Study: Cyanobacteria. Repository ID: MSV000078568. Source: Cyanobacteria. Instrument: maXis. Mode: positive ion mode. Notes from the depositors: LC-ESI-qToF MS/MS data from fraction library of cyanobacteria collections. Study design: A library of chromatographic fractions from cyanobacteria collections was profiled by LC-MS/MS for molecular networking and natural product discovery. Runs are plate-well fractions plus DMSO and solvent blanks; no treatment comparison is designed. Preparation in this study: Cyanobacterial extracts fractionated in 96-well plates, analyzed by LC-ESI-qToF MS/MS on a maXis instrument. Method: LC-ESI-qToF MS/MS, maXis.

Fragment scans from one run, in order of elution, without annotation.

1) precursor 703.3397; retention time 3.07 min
363.177 -> I=100; 347.182 -> I=80; 379.170 -> I=57; 364.181 -> I=31; 361.161 -> I=27; 348.184 -> I=25; 365.188 -> I=22; 375.210 -> I=18; 162.064 -> I=16; 345.166 -> I=14; 377.155 -> I=13; 349.197 -> I=12; 362.163 -> I=11; 189.051 -> I=10; 235.028 -> I=9; 275.090 -> I=9; 389.195 -> I=8; 379.122 -> I=8; 380.174 -> I=8; 219.063 -> I=8; 301.170 -> I=7; 383.151 -> I=7

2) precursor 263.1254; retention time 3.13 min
263.124 -> I=100; 261.125 -> I=14; 185.129 -> I=6; 158.106 -> I=6; 220.066 -> I=5; 143.082 -> I=5; 197.130 -> I=5; 164.129 -> I=5; 212.056 -> I=5; 233.152 -> I=5; 152.986 -> I=5; 227.143 -> I=5; 180.979 -> I=4; 203.081 -> I=4; 131.084 -> I=4; 54.021 -> I=4; 123.042 -> I=4; 115.052 -> I=4; 121.061 -> I=4; 202.022 -> I=4; 211.952 -> I=4; 105.061 -> I=4

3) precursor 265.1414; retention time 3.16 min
265.140 -> I=100; 263.127 -> I=32; 199.088 -> I=9; 207.080 -> I=9; 193.092 -> I=9; 211.961 -> I=9; 143.085 -> I=7; 218.086 -> I=7; 137.053 -> I=7; 202.076 -> I=7; 202.994 -> I=7; 219.090 -> I=7; 104.058 -> I=7; 212.053 -> I=7; 263.162 -> I=7; 109.027 -> I=7; 125.057 -> I=7; 149.055 -> I=7; 159.120 -> I=7; 167.082 -> I=7; 204.038 -> I=7; 146.932 -> I=6

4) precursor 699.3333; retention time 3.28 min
361.159 -> I=100; 345.165 -> I=49; 362.162 -> I=30; 377.155 -> I=23; 363.177 -> I=22; 357.202 -> I=21; 275.087 -> I=19; 346.172 -> I=18; 379.172 -> I=15; 375.175 -> I=14; 347.181 -> I=14; 373.196 -> I=14; 389.193 -> I=14; 375.211 -> I=13; 377.225 -> I=13; 348.179 -> I=13; 249.070 -> I=11; 375.144 -> I=10; 359.111 -> I=10; 361.233 -> I=10; 189.050 -> I=9; 329.172 -> I=9

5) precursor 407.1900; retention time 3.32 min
407.187 -> I=100; 349.188 -> I=16; 405.179 -> I=16; 285.178 -> I=15; 332.186 -> I=14; 347.148 -> I=13; 404.247 -> I=13; 317.162 -> I=13; 329.174 -> I=12; 153.128 -> I=12; 191.104 -> I=11; 199.108 -> I=11; 405.222 -> I=11; 206.110 -> I=11; 192.096 -> I=10; 215.067 -> I=10; 287.060 -> I=10; 346.167 -> I=10; 109.067 -> I=10; 327.185 -> I=10; 319.116 -> I=10; 377.170 -> I=10

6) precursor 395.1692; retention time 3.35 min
395.167 -> I=100; 235.055 -> I=13; 393.210 -> I=7; 393.180 -> I=5; 189.051 -> I=5; 347.154 -> I=3; 147.081 -> I=3; 248.087 -> I=3; 393.153 -> I=3; 365.172 -> I=3; 323.184 -> I=2; 361.163 -> I=2; 187.010 -> I=2; 217.124 -> I=2; 148.992 -> I=2; 162.080 -> I=2; 275.115 -> I=2; 241.111 -> I=2; 243.105 -> I=2; 321.205 -> I=2; 236.094 -> I=2; 367.135 -> I=2

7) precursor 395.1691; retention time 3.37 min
395.166 -> I=100; 235.056 -> I=34; 393.207 -> I=8; 347.153 -> I=7; 195.097 -> I=4; 236.064 -> I=4; 131.083 -> I=3; 392.200 -> I=3; 313.145 -> I=3; 161.093 -> I=3; 365.167 -> I=3; 177.052 -> I=3; 328.685 -> I=3; 345.117 -> I=3; 160.990 -> I=3; 311.163 -> I=3; 217.098 -> I=3; 206.059 -> I=3; 361.168 -> I=3; 177.022 -> I=3; 248.174 -> I=3; 203.118 -> I=3

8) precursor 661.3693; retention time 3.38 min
353.168 -> I=100; 331.188 -> I=38; 354.172 -> I=38; 355.183 -> I=28; 347.157 -> I=15; 335.156 -> I=13; 357.200 -> I=11; 332.188 -> I=8; 213.051 -> I=7; 273.183 -> I=6; 641.361 -> I=6; 356.193 -> I=6; 134.107 -> I=5; 315.137 -> I=5; 277.123 -> I=5; 659.342 -> I=5; 241.042 -> I=5; 339.189 -> I=5; 185.125 -> I=5; 171.112 -> I=5; 656.353 -> I=5; 351.213 -> I=5

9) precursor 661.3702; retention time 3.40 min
353.167 -> I=100; 331.186 -> I=46; 354.173 -> I=29; 355.186 -> I=27; 357.205 -> I=15; 235.058 -> I=12; 347.157 -> I=12; 305.172 -> I=9; 332.191 -> I=8; 165.052 -> I=7; 655.351 -> I=7; 348.156 -> I=7; 356.190 -> I=7; 349.198 -> I=6; 319.178 -> I=6; 641.358 -> I=6; 373.199 -> I=6; 273.183 -> I=6; 90.939 -> I=5; 159.085 -> I=5; 658.386 -> I=5; 335.167 -> I=5

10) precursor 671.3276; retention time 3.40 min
331.186 -> I=100; 363.126 -> I=49; 332.192 -> I=42; 364.126 -> I=17; 365.130 -> I=17; 345.167 -> I=15; 345.112 -> I=14; 361.163 -> I=14; 361.198 -> I=12; 363.174 -> I=12; 347.152 -> I=10; 366.124 -> I=10; 177.052 -> I=10; 253.988 -> I=10; 221.994 -> I=9; 333.192 -> I=8; 361.125 -> I=8; 359.181 -> I=8; 348.155 -> I=8; 273.183 -> I=7; 364.183 -> I=7; 137.058 -> I=7

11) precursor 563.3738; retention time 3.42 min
563.372 -> I=100; 273.181 -> I=58; 545.358 -> I=24; 185.093 -> I=14; 213.124 -> I=14; 546.368 -> I=14; 203.074 -> I=13; 287.163 -> I=13; 304.142 -> I=12; 561.285 -> I=12; 561.358 -> I=12; 274.186 -> I=11; 219.122 -> I=11; 211.112 -> I=11; 371.220 -> I=10; 353.168 -> I=10; 347.146 -> I=10; 255.173 -> I=10; 365.255 -> I=10; 291.202 -> I=10; 331.186 -> I=9; 171.075 -> I=9

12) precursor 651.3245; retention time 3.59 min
329.171 -> I=100; 330.173 -> I=38; 345.165 -> I=32; 347.183 -> I=15; 231.031 -> I=13; 651.320 -> I=13; 331.184 -> I=11; 327.155 -> I=11; 327.128 -> I=9; 343.118 -> I=8; 649.291 -> I=8; 123.082 -> I=8; 343.155 -> I=8; 344.161 -> I=7; 219.058 -> I=7; 261.040 -> I=7; 279.055 -> I=7; 316.199 -> I=6; 328.163 -> I=6; 346.168 -> I=6; 413.231 -> I=5; 255.095 -> I=5

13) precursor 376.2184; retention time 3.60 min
376.214 -> I=100; 191.066 -> I=47; 171.114 -> I=37; 277.159 -> I=29; 374.194 -> I=28; 374.233 -> I=27; 287.127 -> I=26; 292.145 -> I=26; 175.110 -> I=24; 231.093 -> I=24; 247.096 -> I=24; 250.097 -> I=24; 203.067 -> I=23; 309.108 -> I=23; 133.062 -> I=22; 259.119 -> I=22; 165.082 -> I=22; 283.095 -> I=22; 135.116 -> I=21; 177.075 -> I=21; 201.135 -> I=21; 315.060 -> I=21

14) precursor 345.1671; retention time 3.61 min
345.165 -> I=100; 343.151 -> I=70; 189.050 -> I=36; 216.073 -> I=18; 327.161 -> I=16; 343.222 -> I=15; 259.093 -> I=14; 247.097 -> I=13; 210.751 -> I=13; 265.074 -> I=12; 160.142 -> I=12; 215.070 -> I=11; 137.062 -> I=11; 147.071 -> I=11; 149.135 -> I=11; 188.120 -> I=11; 143.071 -> I=10; 157.092 -> I=10; 190.059 -> I=10; 209.109 -> I=10; 253.217 -> I=10; 95.081 -> I=10

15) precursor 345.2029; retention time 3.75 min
345.202 -> I=100; 189.049 -> I=17; 163.113 -> I=16; 257.075 -> I=14; 343.184 -> I=13; 107.045 -> I=12; 327.161 -> I=10; 215.066 -> I=10; 329.175 -> I=9; 234.022 -> I=9; 183.120 -> I=8; 150.085 -> I=8; 219.062 -> I=8; 176.107 -> I=8; 260.117 -> I=8; 269.138 -> I=7; 311.122 -> I=7; 170.103 -> I=7; 230.093 -> I=7; 274.221 -> I=7; 343.226 -> I=7; 141.097 -> I=7

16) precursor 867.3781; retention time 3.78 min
453.166 -> I=100; 437.192 -> I=41; 454.168 -> I=23; 455.165 -> I=13; 450.257 -> I=12; 438.197 -> I=10; 521.288 -> I=7; 439.190 -> I=5; 452.268 -> I=5; 452.840 -> I=5; 559.279 -> I=5; 499.187 -> I=5; 349.069 -> I=5; 149.062 -> I=4; 317.254 -> I=4; 456.166 -> I=4; 249.113 -> I=4; 724.840 -> I=4; 153.054 -> I=4; 227.032 -> I=4; 471.162 -> I=4; 191.090 -> I=4

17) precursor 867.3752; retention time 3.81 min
453.166 -> I=100; 454.169 -> I=32; 437.193 -> I=14; 455.171 -> I=14; 438.195 -> I=4; 439.193 -> I=3; 450.260 -> I=3; 452.278 -> I=2; 683.346 -> I=2; 296.125 -> I=2; 203.070 -> I=2; 430.200 -> I=2; 448.295 -> I=2; 695.338 -> I=2; 476.165 -> I=2; 487.252 -> I=2; 679.413 -> I=2; 415.213 -> I=2; 453.288 -> I=2; 333.070 -> I=2; 349.203 -> I=2; 184.080 -> I=2

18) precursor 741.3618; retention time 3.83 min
437.192 -> I=100; 438.197 -> I=23; 439.192 -> I=10; 391.169 -> I=7; 329.172 -> I=5; 374.202 -> I=5; 373.198 -> I=4; 375.202 -> I=4; 391.215 -> I=4; 208.076 -> I=4; 741.373 -> I=4; 739.338 -> I=4; 187.081 -> I=4; 149.062 -> I=4; 413.109 -> I=4; 486.751 -> I=3; 723.357 -> I=3; 218.087 -> I=3; 375.083 -> I=3; 317.208 -> I=3; 204.070 -> I=3; 405.259 -> I=3

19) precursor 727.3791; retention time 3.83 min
437.193 -> I=100; 438.195 -> I=43; 439.204 -> I=13; 727.371 -> I=9; 391.214 -> I=6; 516.209 -> I=6; 392.215 -> I=6; 107.047 -> I=5; 359.218 -> I=5; 163.052 -> I=5; 301.169 -> I=5; 388.998 -> I=5; 360.189 -> I=5; 360.953 -> I=5; 349.687 -> I=5; 225.114 -> I=5; 151.035 -> I=5; 359.181 -> I=5; 572.752 -> I=5; 601.361 -> I=5; 680.307 -> I=5; 133.095 -> I=5

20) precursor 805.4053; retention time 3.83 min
437.192 -> I=100; 438.194 -> I=45; 391.169 -> I=13; 391.209 -> I=11; 453.160 -> I=10; 233.040 -> I=10; 439.197 -> I=9; 415.224 -> I=8; 454.208 -> I=7; 303.130 -> I=6; 436.893 -> I=6; 227.071 -> I=6; 417.197 -> I=6; 499.226 -> I=6; 519.228 -> I=6; 392.201 -> I=5; 306.252 -> I=5; 293.217 -> I=5; 345.166 -> I=5; 390.179 -> I=5; 389.189 -> I=4; 411.159 -> I=4

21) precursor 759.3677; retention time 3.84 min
437.193 -> I=100; 438.194 -> I=36; 391.211 -> I=12; 190.055 -> I=11; 233.043 -> I=11; 453.160 -> I=10; 429.816 -> I=9; 287.156 -> I=8; 114.920 -> I=7; 391.250 -> I=7; 233.085 -> I=6; 291.206 -> I=6; 391.158 -> I=6; 277.083 -> I=6; 535.349 -> I=6; 197.113 -> I=6; 759.361 -> I=6; 184.074 -> I=6; 382.170 -> I=6; 417.201 -> I=6; 393.206 -> I=6; 129.069 -> I=6

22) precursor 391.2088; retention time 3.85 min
191.067 -> I=100; 233.041 -> I=48; 245.115 -> I=29; 391.209 -> I=28; 355.180 -> I=23; 247.128 -> I=23; 389.195 -> I=22; 303.113 -> I=19; 373.185 -> I=19; 217.087 -> I=18; 246.117 -> I=17; 251.026 -> I=16; 359.142 -> I=15; 223.057 -> I=15; 175.069 -> I=14; 117.070 -> I=13; 305.130 -> I=13; 151.009 -> I=13; 151.031 -> I=13; 311.165 -> I=12; 183.087 -> I=12; 147.080 -> I=12

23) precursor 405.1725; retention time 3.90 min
329.171 -> I=100; 330.174 -> I=19; 276.076 -> I=18; 405.167 -> I=17; 263.072 -> I=9; 361.104 -> I=8; 345.137 -> I=8; 403.154 -> I=8; 306.060 -> I=7; 335.156 -> I=7; 171.004 -> I=7; 157.104 -> I=6; 229.088 -> I=6; 101.002 -> I=6; 175.068 -> I=6; 176.144 -> I=6; 165.051 -> I=6; 388.138 -> I=6; 194.090 -> I=6; 230.082 -> I=6; 244.937 -> I=6; 307.196 -> I=6

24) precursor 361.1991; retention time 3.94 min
361.196 -> I=100; 273.109 -> I=81; 232.104 -> I=63; 359.179 -> I=40; 359.213 -> I=40; 178.057 -> I=37; 146.066 -> I=34; 177.052 -> I=30; 233.105 -> I=21; 109.025 -> I=19; 343.182 -> I=18; 313.173 -> I=17; 131.048 -> I=15; 249.107 -> I=14; 272.105 -> I=14; 325.209 -> I=13; 161.058 -> I=13; 215.066 -> I=13; 345.132 -> I=12; 231.100 -> I=11; 275.108 -> I=11; 203.105 -> I=11

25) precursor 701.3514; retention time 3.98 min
361.197 -> I=100; 362.194 -> I=27; 273.102 -> I=16; 699.402 -> I=15; 232.107 -> I=14; 193.046 -> I=14; 373.193 -> I=13; 219.065 -> I=13; 699.301 -> I=12; 363.170 -> I=12; 371.186 -> I=11; 186.149 -> I=11; 107.964 -> I=10; 333.193 -> I=10; 135.042 -> I=10; 299.091 -> I=10; 189.055 -> I=10; 323.217 -> I=10; 365.121 -> I=10; 397.142 -> I=10; 190.088 -> I=9; 146.070 -> I=9

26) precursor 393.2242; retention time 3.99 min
193.082 -> I=100; 303.117 -> I=65; 247.129 -> I=40; 393.221 -> I=33; 391.199 -> I=33; 305.134 -> I=30; 357.202 -> I=26; 248.136 -> I=21; 233.039 -> I=20; 217.079 -> I=15; 181.084 -> I=14; 359.218 -> I=13; 287.162 -> I=13; 306.129 -> I=13; 229.112 -> I=13; 194.085 -> I=12; 213.124 -> I=12; 313.180 -> I=12; 358.211 -> I=12; 267.145 -> I=11; 315.195 -> I=11; 199.072 -> I=10

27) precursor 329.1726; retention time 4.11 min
200.079 -> I=100; 329.171 -> I=46; 201.083 -> I=27; 327.155 -> I=22; 212.080 -> I=13; 241.082 -> I=10; 211.070 -> I=9; 121.061 -> I=9; 135.079 -> I=8; 267.211 -> I=7; 312.167 -> I=7; 237.165 -> I=7; 277.159 -> I=7; 199.070 -> I=7; 171.013 -> I=6; 225.161 -> I=6; 187.112 -> I=5; 261.112 -> I=5; 107.088 -> I=5; 147.115 -> I=5; 286.316 -> I=5; 134.063 -> I=5

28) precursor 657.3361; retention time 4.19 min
351.152 -> I=100; 349.137 -> I=42; 349.195 -> I=22; 352.158 -> I=17; 222.063 -> I=14; 327.153 -> I=12; 355.188 -> I=12; 350.145 -> I=11; 116.989 -> I=10; 355.277 -> I=10; 353.220 -> I=9; 445.185 -> I=9; 359.211 -> I=8; 655.377 -> I=8; 655.286 -> I=8; 329.175 -> I=8; 353.161 -> I=8; 163.080 -> I=8; 496.703 -> I=8; 196.091 -> I=7; 221.107 -> I=7; 161.103 -> I=7

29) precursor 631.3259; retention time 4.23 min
327.156 -> I=100; 329.171 -> I=28; 328.158 -> I=20; 200.079 -> I=10; 330.172 -> I=3; 201.081 -> I=1; 361.132 -> I=1; 229.017 -> I=1

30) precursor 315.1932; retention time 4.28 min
315.192 -> I=100; 313.177 -> I=21; 102.048 -> I=6; 262.127 -> I=6; 297.181 -> I=6; 279.224 -> I=6; 299.190 -> I=6; 155.086 -> I=6; 215.052 -> I=6; 257.181 -> I=6; 135.123 -> I=6; 143.087 -> I=6; 144.091 -> I=6; 149.057 -> I=6; 160.120 -> I=6; 161.093 -> I=6; 135.061 -> I=5; 219.016 -> I=5; 157.064 -> I=5; 233.030 -> I=5; 245.089 -> I=5; 274.188 -> I=5
